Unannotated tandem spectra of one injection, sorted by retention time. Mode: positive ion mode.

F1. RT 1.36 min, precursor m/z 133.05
74.024   100;
88.039   59;
58.065   36;
86.096   29;
69.033   14;
59.073   14;
70.029   12;
57.034   11;
72.937   8;
55.018   7

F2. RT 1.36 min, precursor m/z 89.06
61.029   100;
72.044   32;
56.965   20;
72.081   15;
70.065   11;
89.060   5

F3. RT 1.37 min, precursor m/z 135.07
73.065   100;
89.060   23;
69.033   21;
74.024   14;
88.039   8;
57.034   7;
99.044   4;
117.091   4;
74.068   3

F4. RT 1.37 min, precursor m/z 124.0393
124.039   100;
97.028   70;
69.033   22;
81.070   14;
79.054   12;
96.044   11;
111.020   9;
95.049   6;
80.049   6;
107.085   6

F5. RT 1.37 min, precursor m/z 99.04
69.033   100;
81.070   41;
56.965   35;
99.044   26;
83.085   26;
70.012   15;
55.055   14;
61.007   13;
72.937   13;
71.049   12

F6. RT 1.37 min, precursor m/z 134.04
73.065   100;
74.023   52;
69.033   33;
88.039   31;
89.059   23;
57.034   14;
70.029   6;
73.028   5;
99.044   5;
71.013   3

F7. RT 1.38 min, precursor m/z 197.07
85.028   100;
115.039   74;
133.049   48;
73.028   43;
97.028   42;
69.033   41;
125.023   28;
57.034   21;
127.039   20;
129.138   19

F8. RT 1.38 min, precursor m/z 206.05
149.023   100;
146.972   80;
86.096   50;
73.065   37;
104.107   29;
164.984   21;
85.028   20;
163.940   10;
57.070   9;
139.058   8

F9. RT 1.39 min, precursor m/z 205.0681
205.068   100;
149.023   27;
85.028   15;
138.055   11;
146.972   6;
145.929   5;
86.096   4;
163.940   4;
144.066   2;
57.070   2

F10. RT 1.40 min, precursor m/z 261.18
144.102   100;
216.123   61;
244.117   24;
118.086   22;
194.081   17;
184.096   10;
182.081   9;
116.070   8;
86.096   7;
188.091   6

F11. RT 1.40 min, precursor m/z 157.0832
157.083   100;
115.964   76;
111.020   69;
96.015   54;
102.015   45;
105.020   45;
131.002   40;
69.070   38;
97.065   34;
75.009   28

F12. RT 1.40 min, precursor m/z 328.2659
98.984   100;
75.026   60;
144.101   59;
148.060   34;
130.050   30;
268.024   27;
184.063   26;
232.002   25;
104.107   21;
86.096   20

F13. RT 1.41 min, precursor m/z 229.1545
229.155   100;
85.028   33;
127.033   17;
120.025   12;
173.028   12;
104.107   10;
142.086   6;
97.028   6;
60.081   6;
184.064   6

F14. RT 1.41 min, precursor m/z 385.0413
205.068   100;
203.036   45;
212.042   41;
104.107   27;
184.063   25;
266.007   24;
206.045   20;
202.060   17;
189.020   6;
294.077   5

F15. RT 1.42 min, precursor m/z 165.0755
69.033   100;
85.028   30;
83.049   29;
147.065   23;
165.075   19;
111.044   15;
99.044   15;
121.064   14;
57.034   14;
81.033   12

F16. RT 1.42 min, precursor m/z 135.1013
73.065   100;
89.060   24;
69.033   22;
57.034   10;
74.023   6;
88.039   5;
74.068   5

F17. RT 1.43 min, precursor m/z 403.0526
206.046   100;
267.016   43;
225.005   35;
206.995   27;
205.068   16;
184.063   15;
282.003   14;
292.024   13;
267.065   11;
206.070   8

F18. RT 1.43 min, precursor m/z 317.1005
184.064   100;
104.107   24;
134.044   14;
88.039   8;
74.024   4

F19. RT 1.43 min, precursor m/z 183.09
104.107   100;
69.033   45;
83.049   12;
147.065   8;
85.028   8;
111.044   7;
99.044   6;
129.055   4;
113.963   4;
61.028   3

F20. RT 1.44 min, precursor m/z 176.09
149.023   100;
84.044   91;
130.050   65;
130.086   56;
176.092   16;
96.961   13;
128.951   9;
85.028   7;
131.034   7;
117.935   5

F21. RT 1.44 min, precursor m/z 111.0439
83.049   100;
75.010   65;
111.044   50;
69.070   47;
56.965   45;
69.033   45;
55.055   45;
88.004   41;
70.013   35;
66.004   35

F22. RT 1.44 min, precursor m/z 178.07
100.039   100;
115.039   82;
85.028   74;
149.023   73;
69.033   62;
73.028   60;
97.028   57;
57.034   37;
133.049   31;
59.049   30

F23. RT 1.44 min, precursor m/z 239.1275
105.033   100;
163.075   83;
59.049   26;
129.138   22;
104.107   20;
164.985   20;
83.049   17;
177.992   11;
69.033   9;
97.028   9

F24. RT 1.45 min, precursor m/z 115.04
70.065   100;
88.076   30;
69.070   25;
97.065   14;
75.026   13;
79.054   11;
96.081   7;
56.965   7;
73.065   6;
55.018   6

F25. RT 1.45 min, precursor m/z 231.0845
85.028   100;
104.107   74;
127.032   32;
69.033   17;
142.039   16;
60.081   14;
118.086   11;
157.049   9;
96.961   9;
148.973   8

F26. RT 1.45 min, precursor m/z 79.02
79.021   100;
63.998   60;
61.011   20;
62.019   4;
62.990   2

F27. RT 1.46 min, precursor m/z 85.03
85.028   100;
67.017   14;
57.034   10;
67.054   4;
56.965   3;
66.042   3;
69.070   2;
56.050   2

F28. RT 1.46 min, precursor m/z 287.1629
104.107   100;
144.102   50;
184.063   16;
119.086   5;
69.070   4;
105.110   3

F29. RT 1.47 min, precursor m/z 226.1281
85.028   100;
97.028   35;
127.039   29;
61.029   26;
145.050   25;
91.039   21;
69.033   20;
81.033   11;
57.034   10;
73.028   9

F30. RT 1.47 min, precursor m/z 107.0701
79.054   100;
91.054   65;
60.045   48;
75.010   33;
105.070   24;
56.965   13;
66.004   11;
77.039   7;
80.058   7;
84.015   7

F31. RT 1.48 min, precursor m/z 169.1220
69.033   100;
99.044   65;
107.085   63;
117.054   55;
128.951   47;
135.065   44;
57.034   42;
93.070   34;
123.117   28;
81.070   23

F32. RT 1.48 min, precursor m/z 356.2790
161.096   100;
249.184   83;
177.091   41;
176.119   30;
205.068   28;
118.078   26;
175.057   10;
118.085   6;
250.188   5;
85.028   5

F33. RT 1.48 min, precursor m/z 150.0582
73.065   100;
133.032   68;
56.050   64;
59.049   53;
121.028   42;
104.053   38;
132.003   35;
85.048   26;
84.044   26;
61.011   24

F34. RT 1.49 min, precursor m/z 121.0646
121.065   100;
93.070   75;
84.959   51;
74.060   38;
104.009   23;
91.054   22;
79.054   18;
103.955   17;
103.054   16;
75.010   14

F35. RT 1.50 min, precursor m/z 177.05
149.023   100;
84.044   67;
130.050   45;
130.086   35;
100.039   32;
128.950   11;
96.961   10;
59.049   9;
160.060   9;
157.044   6

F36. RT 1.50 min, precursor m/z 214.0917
133.049   100;
115.039   85;
85.028   58;
73.028   51;
97.028   32;
125.023   24;
69.033   23;
57.034   18;
179.055   15;
87.044   13

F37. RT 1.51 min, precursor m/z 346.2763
75.026   100;
286.219   64;
304.230   23;
117.073   14;
93.037   7;
208.996   4;
184.064   4;
242.229   3;
287.222   3

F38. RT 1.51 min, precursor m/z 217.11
155.070   100;
173.081   97;
217.107   92;
111.044   51;
72.081   21;
83.049   21;
199.096   10;
69.070   10;
125.023   9;
101.059   8

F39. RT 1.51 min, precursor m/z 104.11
104.107   100;
60.081   14;
75.010   12;
56.965   7;
66.004   5;
77.038   4;
84.015   3;
58.065   3;
95.049   3;
87.044   1

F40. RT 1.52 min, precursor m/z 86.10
86.096   100;
69.033   83;
69.070   48;
58.065   17;
67.017   15;
72.937   13

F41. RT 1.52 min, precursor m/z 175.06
84.044   100;
130.050   70;
130.086   61;
175.057   11;
131.034   8;
85.028   6;
159.065   5;
114.055   4;
56.050   3

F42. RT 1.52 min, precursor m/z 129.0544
84.044   100;
84.081   44;
55.055   33;
83.085   32;
69.033   29;
69.070   21;
83.049   20;
85.028   16;
88.076   14;
82.065   13

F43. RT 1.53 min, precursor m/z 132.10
86.096   100;
132.102   55;
72.937   12;
113.964   8;
69.070   6;
69.034   6;
58.065   6;
87.100   5;
57.034   4;
85.028   4

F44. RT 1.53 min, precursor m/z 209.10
85.028   100;
120.026   38;
97.028   18;
69.033   17;
173.029   15;
127.039   15;
129.030   13;
115.956   13;
61.028   12;
111.020   10

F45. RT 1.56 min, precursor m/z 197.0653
115.039   100;
85.028   100;
73.028   67;
97.028   63;
133.049   54;
69.034   52;
125.023   49;
57.034   34;
55.018   20;
118.123   19

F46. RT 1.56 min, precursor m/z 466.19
304.137   100;
303.155   27;
98.060   14;
305.142   5;
235.107   4;
218.080   3

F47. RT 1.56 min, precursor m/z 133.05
86.096   100;
87.100   12;
69.033   9;
72.937   7;
57.034   7;
85.028   4;
55.018   4;
73.028   4;
69.070   4;
115.964   3

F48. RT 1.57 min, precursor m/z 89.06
61.029   100;
56.965   27;
72.044   21;
70.065   13;
72.081   8;
89.059   7

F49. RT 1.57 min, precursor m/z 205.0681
149.023   100;
205.068   81;
145.929   33;
163.940   31;
96.961   17;
128.951   13;
85.028   11;
105.935   10;
55.934   8;
138.055   8

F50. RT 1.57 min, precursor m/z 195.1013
163.075   100;
177.091   34;
131.001   32;
89.060   26;
81.033   18;
113.940   17;
166.985   15;
154.967   15;
135.044   12;
109.959   12

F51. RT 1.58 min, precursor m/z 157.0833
157.084   100;
115.964   94;
111.968   51;
69.070   39;
74.937   28;
106.992   23;
93.070   23;
111.020   21;
78.997   19;
139.112   18

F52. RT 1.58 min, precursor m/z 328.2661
98.984   100;
75.026   69;
86.096   43;
132.102   27;
144.102   16;
286.220   9;
85.028   8;
191.023   7;
268.025   6;
104.107   6

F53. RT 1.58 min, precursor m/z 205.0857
149.023   100;
145.930   39;
163.940   29;
96.961   19;
85.028   15;
57.070   13;
128.951   13;
138.055   11;
105.935   10;
135.946   9

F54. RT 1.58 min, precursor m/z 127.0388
81.070   100;
75.010   79;
82.065   57;
127.039   55;
69.033   53;
81.033   52;
109.028   49;
66.005   44;
83.085   41;
109.101   36

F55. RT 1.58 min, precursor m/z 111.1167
56.965   100;
61.007   81;
88.004   80;
70.013   76;
78.999   65;
69.070   50;
89.002   44;
83.049   33;
75.010   33;
79.996   30

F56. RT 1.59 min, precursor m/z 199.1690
69.033   100;
96.961   98;
128.950   82;
69.070   81;
147.065   46;
111.117   32;
114.971   30;
85.028   30;
117.934   29;
158.961   28

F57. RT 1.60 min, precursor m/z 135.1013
73.065   100;
89.060   23;
74.068   5;
91.054   5

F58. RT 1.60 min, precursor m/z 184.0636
104.107   100;
184.064   92;
69.033   15;
113.963   11;
99.969   9;
117.979   5;
98.961   4;
105.110   4;
97.969   4;
86.096   4

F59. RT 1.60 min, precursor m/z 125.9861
84.960   100;
97.028   98;
81.070   93;
69.033   86;
81.033   56;
109.028   54;
89.940   43;
109.101   34;
79.054   32;
80.992   25

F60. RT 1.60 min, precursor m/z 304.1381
304.138   100;
69.070   56;
111.117   34;
286.220   33;
258.133   21;
208.884   19;
190.873   11;
188.091   9;
71.049   9;
98.060   8

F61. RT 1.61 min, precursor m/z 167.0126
84.960   100;
121.065   18;
73.065   17;
105.963   16;
149.023   13;
149.044   11;
113.963   11;
111.021   8;
126.972   8;
105.033   7

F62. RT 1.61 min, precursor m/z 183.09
104.107   100;
113.964   84;
69.034   58;
141.959   40;
97.969   36;
83.049   14;
136.075   13;
147.065   10;
72.937   8;
111.044   8

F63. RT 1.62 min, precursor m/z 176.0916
84.044   100;
130.050   60;
130.086   50;
149.023   42;
176.092   10;
96.961   10;
128.951   9;
131.034   7;
85.028   7;
159.065   5

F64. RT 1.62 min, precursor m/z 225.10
85.028   100;
97.028   38;
115.039   33;
81.033   27;
69.033   26;
127.039   24;
145.049   23;
73.028   20;
133.049   16;
57.034   11

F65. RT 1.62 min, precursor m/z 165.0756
69.034   100;
73.065   50;
123.044   43;
121.065   40;
142.967   36;
85.028   35;
83.049   32;
124.956   30;
147.065   24;
59.049   22

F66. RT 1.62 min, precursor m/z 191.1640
59.049   100;
105.963   53;
129.995   27;
145.990   19;
57.070   17;
149.952   16;
115.955   12;
125.964   7;
174.055   6;
173.985   5

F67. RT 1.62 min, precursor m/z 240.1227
60.081   100;
139.039   88;
240.123   73;
181.049   64;
135.044   40;
163.039   24;
105.033   19;
163.075   17;
59.049   10;
111.044   8

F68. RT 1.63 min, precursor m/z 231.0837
85.028   100;
86.096   18;
231.084   14;
173.081   12;
60.081   11;
113.963   5;
190.987   5;
96.961   5

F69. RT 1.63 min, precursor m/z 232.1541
85.028   100;
232.154   29;
173.080   11;
60.081   9;
86.096   7;
74.060   5;
86.032   3

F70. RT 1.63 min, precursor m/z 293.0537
157.049   100;
247.048   24;
115.039   21;
129.018   12;
98.975   10;
271.798   7;
169.966   7;
174.968   6;
174.189   6;
122.925   6

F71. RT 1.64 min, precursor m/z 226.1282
85.028   100;
97.028   33;
127.039   27;
145.049   22;
69.033   19;
61.028   15;
81.033   14;
115.039   11;
73.028   11;
91.039   11

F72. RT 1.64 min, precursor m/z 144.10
144.102   100;
84.960   29;
85.028   15;
97.028   7;
69.033   6;
103.955   3;
81.033   3;
97.101   2;
109.028   2;
55.054   2

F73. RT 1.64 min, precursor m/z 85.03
85.028   100;
57.034   15;
56.965   15;
67.017   4;
67.054   4;
55.018   3;
69.033   3

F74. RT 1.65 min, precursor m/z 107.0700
79.054   100;
91.054   95;
56.965   52;
105.070   19;
93.057   11;
80.050   8;
89.060   8;
75.010   7;
51.905   7;
53.071   6

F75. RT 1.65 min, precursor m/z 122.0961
105.070   100;
122.096   19;
95.049   12;
79.054   11;
106.073   9;
70.013   8;
61.007   8;
81.070   7;
56.965   5;
104.008   4

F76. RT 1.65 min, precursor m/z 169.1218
130.966   100;
69.070   50;
109.959   36;
128.951   33;
83.085   29;
107.085   28;
125.096   26;
153.127   26;
89.940   25;
84.959   24

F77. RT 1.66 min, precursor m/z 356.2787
161.096   100;
249.185   82;
177.091   39;
176.119   34;
118.077   18;
250.188   10;
159.080   4;
86.096   4;
133.101   4

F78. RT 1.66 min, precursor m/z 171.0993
132.004   100;
113.940   61;
109.101   51;
126.972   28;
130.966   27;
67.054   26;
85.945   25;
155.070   24;
113.964   24;
95.085   21

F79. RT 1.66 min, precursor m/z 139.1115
98.961   100;
139.111   66;
84.960   64;
56.965   60;
93.070   50;
83.049   47;
116.972   31;
98.984   29;
97.065   29;
121.101   28

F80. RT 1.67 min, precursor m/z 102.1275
102.128   100;
56.965   24;
84.960   17;
74.096   14;
70.013   10;
61.007   8;
60.044   7;
55.054   6;
74.060   6;
58.065   5

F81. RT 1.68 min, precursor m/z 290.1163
200.085   100;
173.128   13;
244.074   13;
131.082   7;
141.012   6;
86.096   5;
119.086   5;
86.060   4;
144.066   4;
219.093   3

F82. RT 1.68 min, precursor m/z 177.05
149.023   100;
84.044   65;
130.050   41;
130.086   33;
96.961   19;
128.951   17;
117.935   8;
150.027   7;
113.964   7;
135.945   6

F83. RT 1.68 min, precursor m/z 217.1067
155.070   100;
173.081   79;
217.106   57;
111.044   47;
83.049   21;
69.070   12;
101.060   11;
147.990   11;
158.012   10;
84.960   8

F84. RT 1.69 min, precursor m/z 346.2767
75.026   100;
286.219   66;
304.230   27;
117.073   13;
287.222   6;
242.227   4;
93.037   3;
89.042   3;
231.083   3

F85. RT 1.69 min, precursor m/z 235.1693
217.106   100;
235.168   73;
173.081   71;
189.020   56;
155.070   37;
74.060   33;
193.930   33;
89.059   32;
106.037   32;
218.110   31

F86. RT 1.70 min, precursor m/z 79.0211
79.021   100;
63.998   68;
61.011   21;
56.965   7;
62.019   3

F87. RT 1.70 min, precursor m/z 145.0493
84.960   100;
85.028   90;
69.034   38;
103.956   32;
97.028   31;
100.075   31;
104.008   25;
122.019   25;
72.081   24;
126.972   16

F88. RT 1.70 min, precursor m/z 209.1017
85.028   100;
190.987   39;
84.960   39;
97.028   23;
69.033   22;
59.049   22;
127.039   18;
139.003   9;
61.028   9;
73.065   9

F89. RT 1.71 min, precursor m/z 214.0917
129.995   100;
133.049   55;
145.990   53;
115.039   50;
173.984   42;
85.028   34;
73.028   25;
97.028   15;
116.070   14;
154.967   13

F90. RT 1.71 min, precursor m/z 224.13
149.023   100;
60.081   60;
165.054   58;
224.128   40;
147.044   28;
123.044   27;
150.026   20;
119.049   17;
129.138   17;
115.039   12

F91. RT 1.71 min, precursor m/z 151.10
89.060   100;
73.065   96;
135.101   39;
107.085   22;
117.091   16;
109.065   11;
132.003   10;
93.070   10;
59.049   8;
133.101   6

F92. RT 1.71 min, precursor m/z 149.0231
149.023   100;
73.065   32;
59.049   17;
121.028   16;
132.003   8;
130.966   7;
84.044   5;
89.940   4;
122.019   4;
105.033   4

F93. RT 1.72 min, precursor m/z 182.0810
113.963   100;
136.075   64;
141.958   36;
97.969   30;
165.054   24;
123.044   23;
147.044   16;
69.033   14;
119.049   13;
72.937   12

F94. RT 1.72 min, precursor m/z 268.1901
195.101   100;
177.091   74;
120.081   33;
98.984   20;
57.034   8;
196.105   6;
216.849   6;
169.197   6;
92.050   5;
61.028   5

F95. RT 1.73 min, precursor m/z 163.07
85.028   100;
105.033   88;
84.960   35;
121.065   34;
61.029   32;
69.033   27;
145.064   27;
89.059   23;
73.028   23;
97.028   21

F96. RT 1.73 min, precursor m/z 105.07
105.070   100;
79.054   26;
95.049   20;
77.038   17;
103.054   17;
56.965   8;
75.010   6;
60.081   2;
66.004   2;
84.015   1

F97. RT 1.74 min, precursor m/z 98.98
98.984   100;
56.965   19;
81.070   12;
70.013   9;
61.007   7;
88.004   3;
72.937   3;
79.054   3;
78.999   3;
71.049   2

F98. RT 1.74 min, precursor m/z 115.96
88.076   100;
75.026   64;
74.060   46;
98.984   33;
70.065   33;
69.070   30;
56.965   28;
74.938   12;
97.065   11;
58.065   9

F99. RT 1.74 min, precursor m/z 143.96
84.960   100;
85.028   13;
103.955   12;
55.054   9;
104.008   8;
97.101   8;
69.033   7;
122.019   7;
83.085   5;
126.972   5

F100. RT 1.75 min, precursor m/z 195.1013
163.075   100;
177.091   37;
81.033   21;
113.940   19;
89.060   19;
136.931   17;
109.959   14;
131.951   12;
154.967   11;
85.945   11

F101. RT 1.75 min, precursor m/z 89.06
61.029   100;
56.965   31;
72.044   27;
70.065   12;
89.060   6;
72.081   6

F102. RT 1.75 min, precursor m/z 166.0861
120.081   100;
84.960   69;
73.065   17;
149.023   7;
59.049   6;
149.044   6;
121.084   6;
124.956   6;
142.966   6;
131.049   4

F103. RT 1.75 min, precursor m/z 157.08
157.083   100;
115.964   75;
111.968   39;
69.070   26;
74.938   25;
78.997   24;
106.992   22;
97.065   20;
139.112   17;
93.070   17

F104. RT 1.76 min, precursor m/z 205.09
149.023   100;
145.929   39;
163.940   27;
96.961   18;
57.070   16;
128.950   14;
73.945   12;
55.934   9;
101.964   8;
135.945   7

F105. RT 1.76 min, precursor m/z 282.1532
235.142   100;
282.152   90;
120.081   76;
136.075   71;
151.028   62;
150.026   33;
74.060   33;
72.080   25;
136.062   22;
149.022   19

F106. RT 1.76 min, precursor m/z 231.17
85.028   100;
72.081   68;
86.096   41;
173.081   19;
190.986   11;
60.081   9;
96.961   6;
55.054   6;
128.950   5;
185.164   4

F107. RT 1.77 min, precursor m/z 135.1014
73.065   100;
89.060   20;
74.068   3;
107.049   3

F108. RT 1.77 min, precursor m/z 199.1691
96.961   100;
128.950   83;
69.070   72;
155.025   55;
158.961   34;
114.971   29;
111.117   29;
117.935   28;
74.096   26;
135.945   20

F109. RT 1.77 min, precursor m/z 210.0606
129.018   100;
139.002   58;
111.007   46;
149.059   41;
157.013   20;
85.028   19;
105.033   14;
147.029   6;
97.028   5;
194.940   5

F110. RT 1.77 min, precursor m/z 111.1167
88.004   100;
70.013   96;
56.965   80;
61.007   76;
78.999   70;
89.002   47;
69.070   36;
79.018   33;
79.996   29;
98.961   26

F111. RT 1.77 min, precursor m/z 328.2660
98.984   100;
75.026   46;
97.028   35;
69.033   14;
115.039   9;
73.028   7;
308.352   5;
117.073   5;
85.028   4;
316.292   4

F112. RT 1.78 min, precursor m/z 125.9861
84.960   100;
81.070   53;
79.054   24;
89.940   23;
67.935   21;
69.033   21;
109.101   21;
81.033   20;
85.945   20;
109.065   20

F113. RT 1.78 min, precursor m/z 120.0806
120.081   100;
91.054   54;
84.959   32;
115.964   27;
103.054   26;
93.070   22;
88.004   13;
102.013   6;
78.998   6;
75.026   5

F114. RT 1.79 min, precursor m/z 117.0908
98.984   100;
75.026   98;
88.076   38;
59.049   22;
89.059   20;
58.065   15;
72.080   12;
70.065   12;
117.091   10;
93.036   10

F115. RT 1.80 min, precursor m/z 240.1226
60.081   100;
139.039   82;
181.049   69;
240.122   65;
135.044   42;
193.930   32;
105.033   22;
163.039   19;
163.075   19;
170.913   14

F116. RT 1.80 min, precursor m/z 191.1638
59.049   100;
105.963   61;
149.952   25;
149.023   20;
129.995   14;
57.070   13;
136.931   12;
125.964   10;
154.967   10;
145.990   6

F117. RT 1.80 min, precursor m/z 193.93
129.018   100;
107.960   83;
139.002   83;
135.044   63;
89.059   57;
111.007   56;
163.075   41;
164.984   39;
151.950   38;
177.091   34

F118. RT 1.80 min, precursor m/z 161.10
84.960   100;
113.964   69;
133.064   66;
99.969   34;
118.032   30;
75.026   23;
117.979   19;
98.961   15;
92.052   14;
125.986   13

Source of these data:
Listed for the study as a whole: Bacteria, Fungi
Acquired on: Q Exactive Plus
Extract: ethanol swab extract
Material: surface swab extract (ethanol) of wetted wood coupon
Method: reverse phase LC-MS/MS, Q Exactive Plus
Title: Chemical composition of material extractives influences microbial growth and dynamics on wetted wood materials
